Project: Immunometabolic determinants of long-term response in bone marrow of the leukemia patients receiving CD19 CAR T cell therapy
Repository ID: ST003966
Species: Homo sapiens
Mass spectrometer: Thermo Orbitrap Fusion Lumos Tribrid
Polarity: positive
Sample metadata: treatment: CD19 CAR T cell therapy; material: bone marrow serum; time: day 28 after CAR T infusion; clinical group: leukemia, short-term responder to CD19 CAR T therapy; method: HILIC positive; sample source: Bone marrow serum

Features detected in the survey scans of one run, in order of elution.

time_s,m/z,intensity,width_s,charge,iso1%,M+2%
58,284.128,1.1e6,2,-,-,-
58,285.279,1.1e6,2,-,-,-
58,528.275,1.1e6,2,-,-,-
58,256.264,8.6e5,3,-,-,-
58,454.338,7.5e5,2,-,-,-
58,250.126,7.1e5,3,-,-,-
58,509.280,6.1e5,2,-,-,-
58,396.295,6.1e5,5,-,-,-
58,158.154,3.5e5,4,-,-,-
58,380.337,3.3e5,4,-,-,-
58,452.395,3.1e5,4,-,-,-
58,335.295,2.8e5,4,-,-,-
58,575.255,2.3e5,49,-,-,-
59,440.410,1.7e6,2,-,-,-
59,438.379,9.5e5,2,-,-,-
59,417.373,7.7e5,3,-,-,-
59,310.259,6.8e5,2,-,-,-
59,435.383,6.0e5,5,-,-,-
59,137.132,5.1e5,2,-,-,-
59,97.101,4.3e5,3,-,-,-
59,411.347,3.7e5,3,-,-,-
59,149.133,1.9e5,4,-,-,-
59,383.316,1.7e6,2,-,-,-
59,383.152,1.5e6,2,-,-,-
59,500.244,1.3e6,3,1,45,-
59,372.311,1.3e6,2,-,-,-
59,239.237,1.3e6,2,-,-,-
59,460.254,1.1e6,2,-,-,-
59,354.285,1.1e6,2,-,-,-
59,337.274,1.1e6,5,-,-,-
59,790.588,9.9e5,2,-,-,-
59,484.366,8.2e5,2,2,78,-
59,115.054,7.5e5,4,-,-,-
59,513.386,6.8e5,3,-,-,-
59,556.406,6.7e5,2,-,-,-
59,424.364,5.6e5,2,-,-,-
59,253.162,4.1e5,3,-,-,-
59,437.362,4.0e5,5,-,-,-
59,101.060,3.2e5,6,-,-,-
60,535.400,1.6e6,3,-,-,-
60,377.166,1.3e6,60,-,-,-
60,336.326,1.3e6,3,-,-,-
60,89.060,1.2e6,6,-,-,-
60,498.364,1.1e6,3,-,-,-
60,455.345,1.1e6,2,-,-,-
60,228.020,6.4e5,3,-,-,-
60,219.057,6.4e5,7,-,-,-
60,380.168,5.9e5,59,-,-,-
60,437.399,5.7e5,3,-,-,-
60,156.113,5.6e5,53,-,-,-
60,248.128,4.0e5,46,-,-,-
60,266.139,1.5e6,60,-,-,-
60,91.054,1.5e6,3,-,-,-
60,323.243,1.3e6,2,-,-,-
60,280.137,8.4e5,3,-,-,-
60,482.405,8.3e5,2,-,-,-
60,250.025,8.0e5,3,-,-,-
60,381.284,7.1e5,4,-,-,-
60,211.993,6.9e5,2,-,-,-
60,460.204,5.7e5,60,-,-,-
60,343.129,5.7e5,3,-,-,-
60,352.306,5.5e5,4,-,-,-
60,156.138,2.7e5,4,-,-,-
61,369.264,1.6e6,2,-,-,-
61,423.383,1.6e6,2,-,-,-
61,490.280,5.6e5,59,-,-,-
61,147.080,4.3e5,59,-,-,-
62,484.349,1.2e6,3,-,-,-
62,107.085,1.2e6,3,-,-,-
62,462.337,7.2e5,3,-,-,-
62,80.049,6.6e5,5,-,-,-
62,426.307,6.4e5,3,-,-,-
62,300.200,1.5e6,3,-,-,-
62,161.133,1.1e6,2,-,-,-
62,135.117,9.4e5,2,-,-,-
64,792.589,1.7e6,2,-,-,-
64,84.285,1.6e6,2,-,-,-
64,796.584,1.4e6,2,-,-,-
64,742.575,1.3e6,2,-,-,-
64,772.585,1.2e6,2,-,-,-
64,386.275,1.2e6,3,-,-,-
64,86.954,9.1e5,2,-,-,-
64,754.539,1.0e6,4,-,-,-
64,768.552,6.4e5,2,-,-,-
65,256.300,1.3e6,3,-,-,-
65,126.136,6.2e5,26,-,-,-
65,350.122,4.9e5,2,-,-,-
65,290.269,4.8e5,2,-,-,-
66,731.604,8.3e5,4,1,32,-
66,286.144,6.6e5,5,-,-,-
66,214.253,4.5e5,3,-,-,-
66,727.574,3.6e5,6,-,-,-
66,205.134,2.3e5,3,-,-,-
67,729.590,1.7e6,4,1,48,-
67,134.060,7.7e5,11,-,-,-
67,223.154,3.2e5,10,-,-,-
67,192.175,2.4e5,7,-,-,-
67,179.118,1.8e5,13,-,-,-
67,317.215,4.0e5,8,-,-,-
67,200.237,3.8e5,5,-,-,-
67,532.369,2.8e5,3,-,-,-
67,78.175,2.4e5,4,-,-,-
67,717.590,2.2e5,5,-,-,-
68,84.287,2.7e5,5,-,-,-
68,339.238,1.7e5,5,-,-,-
68,300.217,9.7e5,3,-,-,-
68,689.559,7.5e5,5,1,34,-
68,402.358,2.3e5,3,-,-,-
68,706.539,2.0e5,4,-,-,-
68,181.170,1.9e5,7,-,-,-
68,133.086,1.7e5,12,-,-,-
69,316.212,1.7e6,10,-,-,-
69,124.087,1.6e6,5,-,-,-
69,428.373,1.4e6,4,1,28,-
69,283.108,1.1e6,5,-,-,-
69,673.527,7.2e5,4,1,35,-
69,369.347,4.4e5,5,-,-,-
69,196.144,2.7e5,47,-,-,-
69,163.133,2.3e5,7,-,-,-
69,153.139,2.2e5,17,-,-,-
69,158.154,2.0e5,8,-,-,-
69,128.071,1.9e5,5,-,-,-
69,454.390,1.7e5,3,-,-,-
69,243.080,1.6e5,3,-,-,-
69,139.123,1.2e6,51,-,-,-
69,274.274,1.0e6,3,-,-,-
69,247.167,5.8e5,9,-,-,-
69,209.138,4.5e5,6,-,-,-
69,448.342,4.0e5,2,-,-,-
69,256.075,3.0e5,5,-,-,-
69,162.076,2.9e5,9,-,-,-
69,476.306,2.3e5,5,-,-,-
69,136.062,2.3e5,12,-,-,-
69,139.988,2.1e5,6,-,-,-
69,277.216,1.7e5,3,-,-,-
69,157.170,1.7e5,5,-,-,-
69,101.107,1.7e5,16,-,-,-
70,219.057,5.4e5,132,-,-,-
70,186.222,4.3e5,3,-,-,-
70,230.248,3.5e5,6,-,-,-
70,95.060,3.0e5,10,-,-,-
70,249.185,2.9e5,5,-,-,-
70,225.135,2.2e5,13,-,-,-
70,450.358,2.2e5,3,-,-,-
70,99.055,1.6e5,15,-,-,-
71,298.086,1.5e6,5,1,15,-
71,220.133,1.2e6,71,-,-,-
71,508.376,2.7e5,3,-,-,-
71,281.196,2.6e5,6,-,-,-
71,432.280,2.2e5,13,-,-,-
71,97.076,1.1e6,13,-,-,-
71,146.063,8.3e5,9,-,-,-
71,398.326,4.4e5,3,-,-,-
71,219.175,4.1e5,5,-,-,-
71,193.143,3.7e5,7,-,-,-
71,348.107,2.5e5,5,-,-,-
71,416.228,2.0e5,2,-,-,-
72,178.289,1.3e6,2,-,-,-
72,137.071,1.2e6,5,-,-,-
72,101.079,1.1e6,3,-,-,-
72,522.355,9.4e5,3,1,29,-
72,126.059,7.8e5,6,-,-,-
72,328.233,7.0e5,7,-,-,-
72,544.340,6.9e5,3,1,29,-
72,311.207,5.3e5,5,-,-,-
72,416.285,4.9e5,9,-,-,-
72,568.339,4.0e5,2,-,-,-
72,480.345,3.3e5,2,-,-,-
72,546.354,2.3e5,3,-,-,-
72,551.394,2.2e5,9,-,-,-
72,558.402,2.1e5,3,-,-,-
72,120.081,1.6e5,13,-,-,-
72,384.772,7.4e5,4,2,54,-
72,80.131,3.9e5,94,-,-,-
72,537.191,2.5e5,10,-,-,-
72,570.354,2.2e5,3,-,-,-
72,221.137,2.1e5,14,-,-,-
72,300.290,2.1e5,12,-,-,-
72,155.118,1.9e5,10,-,-,-
72,86.060,1.9e5,14,-,-,-
72,297.191,1.7e5,5,-,-,-
73,256.851,4.7e5,3,-,-,-
73,182.998,1.9e5,5,-,-,-
73,413.217,1.8e5,4,-,-,-
73,446.399,1.8e5,4,-,-,-
73,415.211,2.6e5,16,-,-,-
73,242.212,2.3e5,21,-,-,-
73,158.964,2.0e5,5,-,-,-
73,281.139,1.7e5,9,-,-,-
74,308.280,3.6e5,26,-,-,-
74,87.044,2.9e5,30,-,-,-
74,165.983,2.7e5,15,-,-,-
74,260.059,2.7e5,8,-,-,-
74,123.117,1.9e5,4,-,-,-
74,227.201,1.8e5,14,-,-,-
74,193.006,1.6e5,12,-,-,-
74,297.243,1.6e5,3,-,-,-
74,214.180,1.6e5,9,-,-,-
75,291.253,4.8e5,75,-,-,-
75,197.001,4.1e5,13,-,-,-
